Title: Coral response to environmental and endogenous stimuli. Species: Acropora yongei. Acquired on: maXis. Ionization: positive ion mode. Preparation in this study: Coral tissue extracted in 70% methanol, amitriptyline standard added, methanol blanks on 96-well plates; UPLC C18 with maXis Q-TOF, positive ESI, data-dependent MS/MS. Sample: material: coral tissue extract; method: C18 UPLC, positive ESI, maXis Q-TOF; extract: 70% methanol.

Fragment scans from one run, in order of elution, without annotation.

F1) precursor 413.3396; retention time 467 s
Ion m/z	Relative intensity [%]
119.084	53
142.991	55
149.035	47
150.128	47
178.164	48
208.060	48
209.071	49
222.037	53
313.204	56
314.222	50
359.179	52
367.203	100
368.179	56
385.210	70

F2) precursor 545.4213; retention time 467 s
Ion m/z	Relative intensity [%]
134.998	89
173.134	84
175.146	100
231.171	95
265.115	70
373.224	80
374.216	79
387.307	98
388.871	89
393.231	87
401.327	85
435.212	80
471.239	77
515.128	75

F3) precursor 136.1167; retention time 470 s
Ion m/z	Relative intensity [%]
93.057	15
106.062	28
106.090	10
108.083	22
120.081	52
121.089	100
121.895	7
122.089	36
133.097	14
134.100	22
136.113	50

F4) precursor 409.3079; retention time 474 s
Ion m/z	Relative intensity [%]
95.093	18
120.089	16
137.092	15
147.077	17
169.050	17
175.030	14
209.086	17
235.072	22
253.106	15
281.171	100
297.167	22
303.132	26
350.213	19
407.274	45

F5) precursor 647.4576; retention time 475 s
Ion m/z	Relative intensity [%]
123.045	7
147.087	6
163.072	6
273.113	6
320.215	6
343.193	100
343.317	5
344.194	25
345.201	12
361.206	33
362.208	6
378.339	8
509.169	6
553.332	10

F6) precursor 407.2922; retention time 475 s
Ion m/z	Relative intensity [%]
105.070	47
121.097	26
161.134	21
171.112	29
200.165	21
203.059	19
217.194	29
218.085	19
271.144	19
281.173	100
282.113	18
282.170	30
287.133	18
295.198	20

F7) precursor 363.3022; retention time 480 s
Ion m/z	Relative intensity [%]
109.102	14
113.064	16
115.055	14
123.078	36
127.020	13
179.144	100
180.147	36
226.948	17
233.185	17
270.139	15
274.876	14
289.217	18
289.264	16
345.263	14

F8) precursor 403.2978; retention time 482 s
Ion m/z	Relative intensity [%]
119.084	13
179.144	20
230.197	10
236.170	11
273.145	12
274.151	12
301.129	10
359.210	10
363.291	19
364.295	10
371.263	11
385.274	100
386.278	25
387.276	12

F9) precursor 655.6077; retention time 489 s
Ion m/z	Relative intensity [%]
135.007	13
165.053	12
193.090	13
243.939	11
250.164	11
263.156	11
296.882	10
339.285	100
340.292	28
363.241	10
366.880	12
386.258	10
517.240	10
547.241	10

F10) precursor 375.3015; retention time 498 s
Ion m/z	Relative intensity [%]
97.066	20
107.082	23
123.079	58
133.106	21
147.111	23
148.122	21
179.142	100
180.143	25
193.148	28
194.101	25
295.189	41
313.204	29
331.218	23
357.292	20

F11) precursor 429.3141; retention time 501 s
Ion m/z	Relative intensity [%]
158.964	16
172.988	17
175.107	21
230.962	16
241.196	15
293.166	16
315.150	17
337.011	18
389.298	23
399.177	15
411.287	100
412.284	26
427.295	16
427.331	22

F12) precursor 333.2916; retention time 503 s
Ion m/z	Relative intensity [%]
95.085	26
105.067	45
107.086	24
117.069	19
119.085	24
121.100	100
129.071	26
135.115	56
147.116	31
149.132	30
161.131	20
163.149	24
177.165	23
189.160	20

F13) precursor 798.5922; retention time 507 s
Ion m/z	Relative intensity [%]
91.057	8
134.102	7
184.073	100
185.070	10
197.131	8
331.223	16
332.231	7
359.252	12
360.265	7
493.281	8
494.298	8
780.548	10
781.505	8
781.603	7

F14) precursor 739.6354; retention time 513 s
Ion m/z	Relative intensity [%]
107.978	15
158.971	16
184.071	17
277.145	16
294.945	16
324.156	16
330.924	17
339.152	14
348.121	13
381.297	100
382.298	18
398.117	18
412.852	14
579.707	13

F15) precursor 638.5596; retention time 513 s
Ion m/z	Relative intensity [%]
135.112	33
163.146	39
191.176	36
197.077	34
239.940	33
255.229	42
262.926	34
297.207	100
333.237	31
333.270	48
353.271	33
480.836	44
503.380	36
636.457	35

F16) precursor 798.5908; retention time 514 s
Ion m/z	Relative intensity [%]
151.077	11
161.058	13
184.074	100
185.075	37
226.945	10
241.184	11
332.203	16
333.242	16
334.266	13
359.255	11
398.887	14
416.844	11
454.851	12
794.573	12

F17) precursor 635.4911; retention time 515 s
Ion m/z	Relative intensity [%]
129.073	33
147.119	35
149.130	32
163.146	32
175.153	57
226.951	54
265.271	25
267.209	41
294.937	29
297.212	38
333.243	100
334.239	38
525.355	25
543.423	30

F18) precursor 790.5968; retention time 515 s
Ion m/z	Relative intensity [%]
90.970	17
125.058	13
184.072	100
185.077	12
226.955	16
233.912	14
288.916	12
336.935	15
389.896	17
411.259	16
541.284	16
560.811	13
561.330	16
788.589	12

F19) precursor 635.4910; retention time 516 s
Ion m/z	Relative intensity [%]
95.101	28
119.088	26
131.084	36
200.148	26
201.165	36
226.951	26
241.196	49
255.210	26
262.923	27
297.210	42
314.903	28
331.235	32
333.245	100
334.243	27

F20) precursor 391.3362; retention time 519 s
Ion m/z	Relative intensity [%]
115.113	9
123.078	18
135.113	8
165.124	11
176.124	9
179.031	8
179.141	100
192.184	8
193.160	20
205.199	10
206.207	9
309.708	9
315.245	10
359.295	10

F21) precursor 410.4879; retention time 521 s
Ion m/z	Relative intensity [%]
115.958	59
152.993	69
162.937	63
163.151	69
184.067	76
184.902	70
186.078	65
213.110	66
281.134	77
291.155	68
297.166	56
348.276	65
353.315	100
408.338	51

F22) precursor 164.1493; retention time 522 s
Ion m/z	Relative intensity [%]
105.051	16
120.081	37
121.087	24
132.059	12
134.096	100
135.105	89
135.126	18
136.107	32
137.108	14
146.097	13
147.084	14
148.111	29
149.090	13
149.119	43

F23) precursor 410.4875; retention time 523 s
Ion m/z	Relative intensity [%]
107.967	100
147.002	82
161.133	68
186.221	72
190.162	45
221.079	71
223.138	59
239.139	97
281.184	74
289.182	49
349.145	59
351.189	64
376.317	51
406.418	58

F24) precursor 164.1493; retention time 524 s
Ion m/z	Relative intensity [%]
107.073	19
115.057	11
120.079	63
124.089	14
132.082	11
133.088	14
134.095	49
135.102	100
135.132	21
136.108	25
146.091	13
147.087	15
148.112	44
149.117	18

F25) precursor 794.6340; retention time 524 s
Ion m/z	Relative intensity [%]
135.001	23
184.073	100
200.950	21
260.958	18
373.181	25
378.912	20
391.020	16
409.215	17
437.199	23
440.939	18
447.903	22
482.883	18
731.526	18
790.562	18

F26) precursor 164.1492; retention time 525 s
Ion m/z	Relative intensity [%]
104.058	12
106.063	12
117.073	10
120.077	22
121.082	10
124.083	14
132.085	8
134.096	100
135.102	81
136.109	33
146.095	9
147.107	10
148.111	9
149.119	29

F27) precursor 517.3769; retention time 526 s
Ion m/z	Relative intensity [%]
175.958	74
182.155	52
191.096	33
199.093	37
226.964	66
235.128	33
263.165	45
304.888	34
314.836	52
401.850	45
415.886	45
431.001	37
501.676	45
515.356	100

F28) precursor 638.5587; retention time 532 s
Ion m/z	Relative intensity [%]
97.107	27
107.966	25
123.121	28
131.035	31
151.150	100
171.063	25
193.157	54
208.101	26
233.115	28
243.139	25
267.266	56
273.918	26
295.191	57
309.149	24

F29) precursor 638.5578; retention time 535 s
Ion m/z	Relative intensity [%]
123.115	31
144.100	35
151.149	43
175.148	61
176.145	37
193.160	53
211.174	31
226.967	40
263.158	30
273.120	33
295.190	100
297.207	37
309.210	31
463.327	31

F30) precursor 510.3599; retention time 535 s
Ion m/z	Relative intensity [%]
158.963	80
227.093	100
228.230	89
257.877	70
308.889	77
376.170	76
399.260	91
462.269	61
475.798	67
482.266	79
486.186	67
487.819	82
507.369	74
508.549	70

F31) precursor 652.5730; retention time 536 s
Ion m/z	Relative intensity [%]
103.086	59
158.966	100
161.131	60
171.069	60
174.955	63
198.956	62
200.951	58
225.147	82
226.945	85
309.120	62
396.304	59
512.483	71
530.504	78
639.649	60

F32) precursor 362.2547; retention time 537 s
Ion m/z	Relative intensity [%]
100.933	28
116.991	67
123.094	92
140.959	50
145.019	79
158.961	82
159.117	88
179.148	58
208.152	100
232.062	72
248.163	24
268.310	72
295.091	42
312.309	47

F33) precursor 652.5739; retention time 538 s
Ion m/z	Relative intensity [%]
144.104	51
189.167	53
199.099	78
207.172	72
235.125	49
243.939	100
278.893	54
284.163	53
334.310	53
336.234	47
489.431	46
497.366	52
530.494	69
637.788	47

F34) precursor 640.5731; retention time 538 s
Ion m/z	Relative intensity [%]
151.144	22
158.960	22
175.149	22
195.173	29
216.940	25
226.950	30
285.283	51
295.187	46
297.206	100
299.243	22
335.268	23
446.915	23
554.402	22
638.534	72

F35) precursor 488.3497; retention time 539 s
Ion m/z	Relative intensity [%]
158.956	64
200.960	100
226.952	51
279.165	80
284.810	57
310.153	61
441.332	61
445.288	53
447.344	53
454.273	53
455.283	60
460.180	64
470.379	53
486.336	65

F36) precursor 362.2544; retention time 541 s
Ion m/z	Relative intensity [%]
95.081	6
97.061	7
109.064	16
119.084	7
123.080	18
133.096	8
146.108	6
147.117	6
158.960	6
179.142	100
180.147	19
240.052	7
261.186	6
304.268	6

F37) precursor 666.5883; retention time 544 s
Ion m/z	Relative intensity [%]
148.012	100
158.970	40
226.949	47
244.951	66
297.203	65
319.177	58
341.237	41
385.988	39
413.891	40
417.291	53
540.476	64
604.478	68
648.426	40
663.462	70

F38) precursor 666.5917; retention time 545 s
Ion m/z	Relative intensity [%]
148.014	100
175.950	40
260.955	41
262.923	41
297.206	83
352.844	41
356.280	45
378.281	46
381.186	43
540.476	84
604.462	41
630.410	49
663.469	43
664.410	46

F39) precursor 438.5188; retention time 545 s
Ion m/z	Relative intensity [%]
107.963	81
138.979	79
139.070	92
168.967	81
198.053	89
222.129	67
266.278	63
295.146	65
327.237	73
349.201	84
365.292	49
375.306	92
395.128	100
419.264	73

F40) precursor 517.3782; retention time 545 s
Ion m/z	Relative intensity [%]
107.965	44
109.101	60
135.014	52
156.004	56
158.961	62
181.154	47
184.883	45
184.913	59
243.945	100
329.823	54
473.453	45
485.358	43
515.241	44
515.359	79

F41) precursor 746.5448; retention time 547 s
Ion m/z	Relative intensity [%]
158.961	44
184.070	47
200.953	43
226.954	48
233.917	54
243.988	52
270.970	100
336.928	91
376.853	58
412.773	58
584.469	44
634.924	47
719.849	45
744.604	46

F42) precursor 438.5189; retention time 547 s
Ion m/z	Relative intensity [%]
120.052	68
186.220	74
193.087	62
206.057	67
222.924	82
270.311	71
271.320	63
315.128	100
340.178	84
363.301	60
371.156	60
395.439	59
421.242	59
435.726	74

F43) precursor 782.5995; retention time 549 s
Ion m/z	Relative intensity [%]
158.966	16
184.074	100
185.074	23
186.068	13
218.928	17
237.106	12
261.189	12
298.193	15
327.233	12
339.155	12
354.906	12
375.954	12
764.556	22
765.561	35

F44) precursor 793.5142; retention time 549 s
Ion m/z	Relative intensity [%]
131.089	22
135.130	26
159.114	21
161.131	34
164.077	22
171.113	29
184.072	100
185.129	30
200.956	22
203.146	22
226.952	29
257.194	22
309.197	24
491.269	26

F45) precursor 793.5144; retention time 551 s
Ion m/z	Relative intensity [%]
155.071	16
171.111	18
176.156	21
184.073	100
193.121	19
225.153	19
226.954	30
233.197	15
257.215	17
331.234	27
359.262	33
378.254	18
401.228	15
633.472	18

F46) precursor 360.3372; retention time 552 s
Ion m/z	Relative intensity [%]
90.975	47
91.054	82
102.096	75
122.977	72
123.076	55
179.139	100
226.952	48
249.105	43
301.105	41
319.131	53
358.343	39
358.418	36

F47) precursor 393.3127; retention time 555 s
Ion m/z	Relative intensity [%]
107.961	10
121.034	10
148.981	10
149.023	100
149.066	11
150.026	29
169.084	10
171.098	12
179.109	10
198.182	10
253.142	11
281.178	25
334.125	10
391.226	10

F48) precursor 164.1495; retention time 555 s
Ion m/z	Relative intensity [%]
91.052	10
105.057	9
107.078	9
116.968	10
117.071	8
120.078	36
122.083	8
122.098	8
134.096	66
135.103	100
136.111	15
146.097	9
148.113	29
149.119	19

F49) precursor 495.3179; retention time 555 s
Ion m/z	Relative intensity [%]
158.963	76
167.090	98
172.118	88
178.122	86
179.181	67
222.934	78
226.953	78
269.290	100
294.945	97
294.993	83
335.257	97
361.261	90
394.302	100
476.278	79

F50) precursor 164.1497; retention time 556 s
Ion m/z	Relative intensity [%]
92.046	8
117.060	8
120.080	33
121.084	16
122.093	7
130.068	9
134.096	79
135.103	100
135.137	12
136.111	10
147.104	8
148.111	22
149.121	23
150.127	17

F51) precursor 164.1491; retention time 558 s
Ion m/z	Relative intensity [%]
95.081	10
107.070	10
117.070	10
120.081	17
121.086	9
122.093	9
131.068	8
134.094	86
135.104	100
136.107	37
145.078	9
148.111	18
149.120	35
150.092	11

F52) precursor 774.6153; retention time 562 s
Ion m/z	Relative intensity [%]
132.103	94
140.955	88
151.080	80
158.961	84
184.074	81
200.951	75
226.955	99
310.923	87
352.920	80
380.348	87
403.181	91
413.263	88
436.880	100
457.249	81

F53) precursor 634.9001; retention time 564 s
Ion m/z	Relative intensity [%]
158.962	36
159.972	13
208.896	14
226.951	100
263.124	17
280.885	13
291.207	14
294.943	18
296.153	15
349.187	13
362.918	16
425.335	13
506.350	14
631.522	12

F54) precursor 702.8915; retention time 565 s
Ion m/z	Relative intensity [%]
158.967	18
200.957	19
226.954	100
227.954	18
294.949	32
331.137	20
336.139	17
362.851	20
362.911	41
362.922	34
393.320	19
420.836	19
444.311	17
642.864	20

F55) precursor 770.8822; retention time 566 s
Ion m/z	Relative intensity [%]
158.965	48
184.072	100
226.953	70
227.039	42
227.954	32
292.871	33
294.938	91
362.920	86
362.947	49
413.266	67
427.924	32
430.911	68
555.495	33
767.607	46

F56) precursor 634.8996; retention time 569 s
Ion m/z	Relative intensity [%]
128.953	12
150.127	12
158.964	43
167.066	16
200.956	12
226.950	100
294.932	24
295.938	18
393.195	12
393.305	17
447.373	13
477.245	12
598.397	14
633.144	13

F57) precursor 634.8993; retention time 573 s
Ion m/z	Relative intensity [%]
158.967	16
222.176	16
226.948	100
294.936	35
295.939	15
299.111	15
333.273	13
362.854	17
362.927	34
375.206	15
393.298	21
430.921	34
533.440	13
632.374	13

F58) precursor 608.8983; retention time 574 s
Ion m/z	Relative intensity [%]
135.005	12
158.964	16
182.157	12
197.076	13
200.951	100
226.948	20
270.986	13
336.211	12
336.927	21
337.862	14
339.214	12
559.901	12
563.363	15
606.898	13

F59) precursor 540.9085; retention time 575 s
Ion m/z	Relative intensity [%]
158.961	20
183.096	17
197.966	12
200.951	100
201.955	13
219.191	11
226.963	19
252.875	17
277.104	11
325.127	15
336.858	11
459.271	12
469.348	12
538.586	14

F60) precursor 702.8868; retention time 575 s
Ion m/z	Relative intensity [%]
90.976	15
226.950	100
227.960	15
285.176	14
313.058	16
336.927	16
337.106	15
353.929	15
407.060	14
415.252	15
463.190	14
476.880	18
532.858	14
699.645	19

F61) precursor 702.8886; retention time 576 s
Ion m/z	Relative intensity [%]
158.962	15
226.951	100
227.952	14
264.128	15
270.974	14
294.935	22
295.016	14
313.125	15
341.152	15
362.854	28
362.924	24
363.165	15
369.905	14
685.541	15

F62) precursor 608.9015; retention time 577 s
Ion m/z	Relative intensity [%]
111.114	18
118.966	18
132.964	20
200.952	100
202.953	29
226.951	36
232.895	18
257.261	18
268.962	21
270.983	19
342.800	21
510.795	17
544.779	18
605.334	19

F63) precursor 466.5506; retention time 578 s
Ion m/z	Relative intensity [%]
107.967	86
125.131	74
158.964	83
171.066	74
200.945	82
242.281	85
307.149	88
312.319	79
313.142	77
333.276	94
335.212	76
374.277	76
407.236	100
464.432	92

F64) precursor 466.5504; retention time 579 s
Ion m/z	Relative intensity [%]
171.003	100
186.885	78
200.954	82
211.052	82
242.281	76
243.948	69
270.318	78
312.076	67
324.161	72
335.168	64
358.209	76
405.326	67
407.280	79
462.658	64

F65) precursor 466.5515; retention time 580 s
Ion m/z	Relative intensity [%]
149.027	35
156.076	46
158.968	100
185.896	40
200.948	33
242.294	37
243.902	45
253.055	42
269.054	54
284.806	39
294.934	43
322.155	34
403.962	41
464.510	44

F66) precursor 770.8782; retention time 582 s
Ion m/z	Relative intensity [%]
115.072	26
158.965	42
184.071	44
226.950	100
228.958	20
294.934	33
306.170	25
347.184	22
362.923	37
363.937	20
430.842	20
430.914	35
466.533	20
667.851	28

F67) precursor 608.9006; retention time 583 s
Ion m/z	Relative intensity [%]
113.062	19
134.998	16
158.961	17
191.069	19
200.954	100
227.957	17
270.980	17
293.122	18
336.933	18
360.829	18
442.902	16
472.874	23
605.412	20
606.517	20

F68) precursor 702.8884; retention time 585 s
Ion m/z	Relative intensity [%]
119.086	14
158.959	18
226.949	100
294.937	35
336.935	16
337.107	15
347.212	15
427.225	21
427.850	17
430.146	15
430.910	18
512.828	17
570.454	15
643.637	15

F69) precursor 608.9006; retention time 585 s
Ion m/z	Relative intensity [%]
134.998	26
158.961	16
197.085	19
200.952	100
226.949	25
232.921	16
238.147	17
252.171	15
268.966	18
269.862	17
308.111	17
336.851	16
395.303	15
467.523	16

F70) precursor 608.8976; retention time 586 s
Ion m/z	Relative intensity [%]
132.985	11
147.008	11
158.967	19
200.954	100
226.951	26
237.113	11
251.984	16
270.981	15
275.914	11
326.900	12
337.941	12
339.127	13
353.923	11
577.415	13

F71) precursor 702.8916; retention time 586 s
Ion m/z	Relative intensity [%]
57.079	12
158.968	39
159.969	15
179.181	13
226.953	100
243.943	12
244.979	15
295.014	15
357.188	14
362.927	24
413.285	15
433.899	12
473.412	12
659.364	12

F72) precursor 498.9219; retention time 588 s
Ion m/z	Relative intensity [%]
90.974	13
158.965	100
159.965	12
164.933	13
173.082	11
223.119	15
226.955	43
228.965	12
318.133	11
349.232	12
380.259	10
496.555	11
497.220	11
497.411	13

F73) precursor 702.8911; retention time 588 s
Ion m/z	Relative intensity [%]
149.105	8
158.965	8
200.956	9
226.951	100
227.954	9
294.074	8
294.942	22
297.926	9
353.025	8
362.932	8
371.155	8
430.924	9
505.876	9
700.006	8

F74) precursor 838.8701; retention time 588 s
Ion m/z	Relative intensity [%]
106.953	18
158.965	39
174.954	18
199.141	16
226.952	100
294.937	35
362.925	56
369.883	17
391.167	18
430.907	46
431.919	19
466.535	17
498.902	36
774.543	25

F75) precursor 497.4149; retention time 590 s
Ion m/z	Relative intensity [%]
90.973	14
142.083	12
158.964	100
177.129	11
200.947	11
226.952	23
249.157	14
257.066	11
311.145	11
343.268	13
359.140	13
416.826	12
437.327	11
495.218	12

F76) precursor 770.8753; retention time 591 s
Ion m/z	Relative intensity [%]
135.002	17
158.959	16
185.078	16
200.952	16
226.951	100
243.948	18
294.932	23
298.932	18
362.923	43
430.905	26
446.905	17
455.287	19
477.314	18
497.405	28

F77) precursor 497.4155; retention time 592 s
Ion m/z	Relative intensity [%]
90.972	11
158.963	100
226.952	54
243.955	12
255.124	11
294.927	10
301.208	10
325.167	10
335.132	10
346.792	10
371.258	10
428.224	12
455.315	13
477.215	13

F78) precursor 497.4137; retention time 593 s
Ion m/z	Relative intensity [%]
90.975	37
123.038	21
136.008	22
139.131	26
158.964	100
226.952	92
227.942	26
233.048	21
243.933	24
294.937	41
316.912	23
318.799	45
437.207	24
456.337	21

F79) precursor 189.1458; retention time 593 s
Ion m/z	Relative intensity [%]
91.054	17
102.950	20
107.088	19
119.976	17
134.096	100
135.100	18
146.104	22
148.115	20
149.119	88
150.123	18
157.077	19
171.111	17
173.101	22
173.124	21

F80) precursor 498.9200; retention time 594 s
Ion m/z	Relative intensity [%]
107.963	11
129.991	13
158.963	100
159.967	12
216.922	14
226.955	52
227.957	14
259.119	11
294.938	11
365.186	14
455.301	21
496.319	11
496.840	15
497.398	53

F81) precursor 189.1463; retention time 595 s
Ion m/z	Relative intensity [%]
108.081	11
118.967	13
119.071	13
134.097	100
135.102	26
145.081	12
146.097	13
148.112	13
149.119	92
150.121	24
158.079	13
171.095	14
173.116	12
174.129	16

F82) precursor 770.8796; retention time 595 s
Ion m/z	Relative intensity [%]
158.960	27
184.071	28
200.962	13
226.952	100
270.970	15
294.942	60
296.950	17
362.926	27
363.934	15
371.097	15
430.912	36
644.752	16
686.469	13
768.620	16

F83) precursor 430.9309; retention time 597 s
Ion m/z	Relative intensity [%]
90.983	16
138.131	14
150.127	14
158.964	100
209.086	20
226.955	34
227.951	17
303.111	15
311.283	16
362.241	16
365.125	16
392.266	15
393.291	14
429.309	19

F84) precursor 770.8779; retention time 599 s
Ion m/z	Relative intensity [%]
169.021	17
184.072	27
200.956	15
216.925	20
226.813	18
226.952	100
294.942	22
309.124	19
362.925	49
427.261	18
430.914	28
430.959	14
582.296	19
601.522	18

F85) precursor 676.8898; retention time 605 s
Ion m/z	Relative intensity [%]
158.966	21
172.120	17
200.952	100
201.954	17
265.952	18
280.891	19
294.938	18
300.908	17
319.187	18
336.924	42
337.841	16
396.308	19
400.232	18
459.314	17

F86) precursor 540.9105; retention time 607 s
Ion m/z	Relative intensity [%]
135.005	15
152.042	14
158.961	35
200.951	100
226.954	17
268.936	14
279.155	14
294.936	17
306.069	15
307.896	15
413.226	17
431.135	15
478.241	21
498.230	18

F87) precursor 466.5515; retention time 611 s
Ion m/z	Relative intensity [%]
95.086	42
107.966	41
128.954	92
135.001	60
165.089	50
185.892	53
241.095	46
242.280	100
261.101	48
261.184	50
265.214	51
279.127	44
383.183	42
464.449	43

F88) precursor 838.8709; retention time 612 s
Ion m/z	Relative intensity [%]
158.964	14
171.101	16
200.951	15
226.952	100
294.940	29
362.927	34
393.299	45
394.303	24
397.145	17
430.913	52
443.326	17
519.884	15
566.947	19
790.521	16

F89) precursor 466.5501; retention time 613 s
Ion m/z	Relative intensity [%]
100.109	43
129.986	100
135.001	49
203.175	48
226.952	40
242.290	50
243.294	48
260.952	42
267.119	64
269.097	50
329.195	56
333.201	40
400.240	46
437.250	56

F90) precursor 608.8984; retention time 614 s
Ion m/z	Relative intensity [%]
197.963	12
200.952	100
215.973	12
229.025	12
242.936	11
265.964	11
277.243	12
320.853	15
337.267	12
342.234	10
489.303	15
605.400	12
606.345	11
607.388	12

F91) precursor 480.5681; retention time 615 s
Ion m/z	Relative intensity [%]
158.961	73
177.095	100
181.082	100
193.118	94
217.048	98
232.893	75
246.154	69
262.871	72
275.091	72
332.805	81
346.788	64
352.926	89
353.248	63
365.045	67
